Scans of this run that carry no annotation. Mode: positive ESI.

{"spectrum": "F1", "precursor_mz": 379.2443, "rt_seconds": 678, "peaks": [[81.0701, 3], [86.0978, 7], [104.1065, 3], [109.1018, 3], [124.9997, 11], [149.1330, 3], [153.1286, 3], [157.1226, 3], [163.1490, 3], [171.0354, 3], [184.0750, 100], [185.0796, 3], [195.1793, 3], [206.1979, 5], [251.1255, 23], [252.1252, 2], [258.0070, 3], [260.2381, 8], [262.2568, 6], [264.2682, 3], [273.9969, 3], [274.9947, 2], [290.1429, 4], [318.1704, 7], [319.1764, 2], [337.1695, 2], [345.3506, 4], [363.3647, 5], [368.7371, 6], [369.2368, 3], [370.2376, 28], [370.7383, 12], [371.2430, 13], [371.7328, 5], [372.2373, 6], [379.2431, 46]]}

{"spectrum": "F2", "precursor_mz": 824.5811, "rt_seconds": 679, "peaks": [[86.0977, 2], [104.1069, 2], [125.0007, 5], [146.9813, 2], [166.0646, 1], [184.0746, 100], [185.0786, 6], [305.9798, 4], [637.4810, 2], [638.4924, 1], [639.4973, 2], [762.4769, 1], [804.5494, 7], [805.5566, 3], [806.5695, 31], [807.5740, 16], [808.5748, 4], [809.5941, 1], [820.5484, 4], [820.6218, 2], [821.5472, 5], [821.6084, 2], [822.5604, 6], [824.5803, 11]]}

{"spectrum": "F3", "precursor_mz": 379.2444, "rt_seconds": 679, "peaks": [[86.0993, 6], [102.0915, 3], [125.0009, 6], [126.0042, 4], [150.1284, 3], [153.0211, 3], [178.1588, 4], [184.0754, 100], [188.0398, 4], [192.1802, 5], [199.9426, 4], [202.0446, 3], [204.1741, 6], [206.2016, 3], [207.1947, 4], [216.9417, 4], [220.2087, 6], [236.0588, 5], [236.9904, 5], [246.2258, 6], [251.1241, 20], [252.1221, 10], [260.2348, 6], [262.1129, 4], [273.9998, 4], [293.1514, 4], [318.1794, 4], [319.1411, 4], [368.7462, 4], [370.2383, 30], [370.7379, 25], [371.2421, 14], [371.7450, 4], [372.2444, 4], [377.7419, 6], [379.2422, 48]]}

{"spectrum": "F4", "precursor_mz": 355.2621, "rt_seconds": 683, "peaks": [[84.0913, 2], [86.0987, 6], [95.0879, 5], [110.9774, 2], [123.9562, 3], [129.0645, 4], [148.9613, 3], [153.1638, 2], [154.0632, 6], [179.0385, 4], [181.0807, 4], [183.1706, 6], [184.0724, 15], [185.0826, 7], [188.0717, 5], [204.1858, 7], [220.0492, 2], [230.1472, 13], [230.8656, 6], [237.0620, 5], [250.2393, 3], [254.1418, 4], [264.2578, 4], [313.3033, 3], [319.8110, 5], [338.3473, 6], [348.2479, 3], [350.9152, 2], [353.1599, 7], [355.2624, 100]]}

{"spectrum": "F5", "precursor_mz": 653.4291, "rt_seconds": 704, "peaks": [[152.9980, 14], [156.9780, 8], [167.0391, 7], [170.9937, 11], [171.9973, 10], [172.9964, 8], [173.0088, 9], [177.0058, 6], [179.2051, 7], [199.0272, 9], [201.0222, 11], [201.0905, 6], [230.0251, 6], [259.0834, 7], [262.0410, 7], [272.0742, 7], [277.0740, 7], [283.1230, 9], [299.2615, 15], [313.2605, 7], [355.1347, 6], [355.1722, 7], [370.1922, 10], [373.1876, 42], [375.1851, 12], [388.2032, 16], [389.1844, 19], [391.2023, 100], [392.1990, 21], [393.1973, 36], [395.1813, 11], [528.8730, 8], [533.5106, 7], [609.3991, 12], [613.3818, 6], [653.4301, 55]]}

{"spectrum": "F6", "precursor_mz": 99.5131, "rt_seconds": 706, "peaks": [[78.9996, 79], [87.0523, 16], [88.0046, 90], [97.0114, 64], [98.0029, 100]]}

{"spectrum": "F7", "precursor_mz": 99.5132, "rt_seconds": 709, "peaks": [[88.0049, 100], [89.0011, 8], [97.0115, 97], [98.0093, 11]]}

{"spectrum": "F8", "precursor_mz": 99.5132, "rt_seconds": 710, "peaks": [[79.0029, 37], [83.9929, 13], [88.0061, 81], [96.8745, 10], [96.9165, 6], [97.0105, 100], [98.0076, 9]]}

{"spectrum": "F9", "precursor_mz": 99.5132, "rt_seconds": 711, "peaks": [[78.9980, 18], [88.0047, 51], [96.9883, 3], [97.0110, 100], [98.0075, 11]]}

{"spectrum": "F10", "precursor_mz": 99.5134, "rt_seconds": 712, "peaks": [[78.9984, 23], [88.0057, 97], [89.0083, 9], [93.0045, 11], [97.0106, 100]]}

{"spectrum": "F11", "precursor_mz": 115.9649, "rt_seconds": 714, "peaks": [[114.9610, 5], [115.0847, 5], [115.9258, 1], [115.9649, 100], [116.0682, 11]]}

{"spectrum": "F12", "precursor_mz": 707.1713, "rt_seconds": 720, "peaks": [[86.0970, 3], [125.0017, 4], [130.0954, 2], [184.0749, 94], [185.0167, 2], [185.0758, 11], [186.0782, 7], [193.0041, 2], [223.0661, 3], [224.0652, 3], [225.0449, 8], [226.0444, 3], [285.0143, 2], [298.0815, 3], [299.0773, 3], [301.0602, 6], [355.0723, 7], [356.0792, 2], [357.0651, 3], [360.0389, 2], [371.1035, 9], [372.1064, 11], [373.1055, 9], [374.0942, 3], [405.3632, 2], [429.0836, 3], [430.0905, 3], [431.0897, 3], [446.1254, 3], [447.1209, 6], [703.5715, 22], [704.5054, 2], [704.5757, 17], [705.5698, 4], [705.5945, 4], [707.1684, 100]]}

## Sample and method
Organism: Homo sapiens
Acquired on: maXis 4G
Preparation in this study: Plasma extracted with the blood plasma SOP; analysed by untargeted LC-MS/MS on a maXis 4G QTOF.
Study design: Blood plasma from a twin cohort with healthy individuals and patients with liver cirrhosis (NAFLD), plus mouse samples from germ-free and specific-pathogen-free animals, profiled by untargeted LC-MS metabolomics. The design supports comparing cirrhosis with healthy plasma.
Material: blood plasma
Clinical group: healthy
Study: Nobel twin study blood plasma
Tags: blood, serum, twins, NAFLD, Cirrhosis
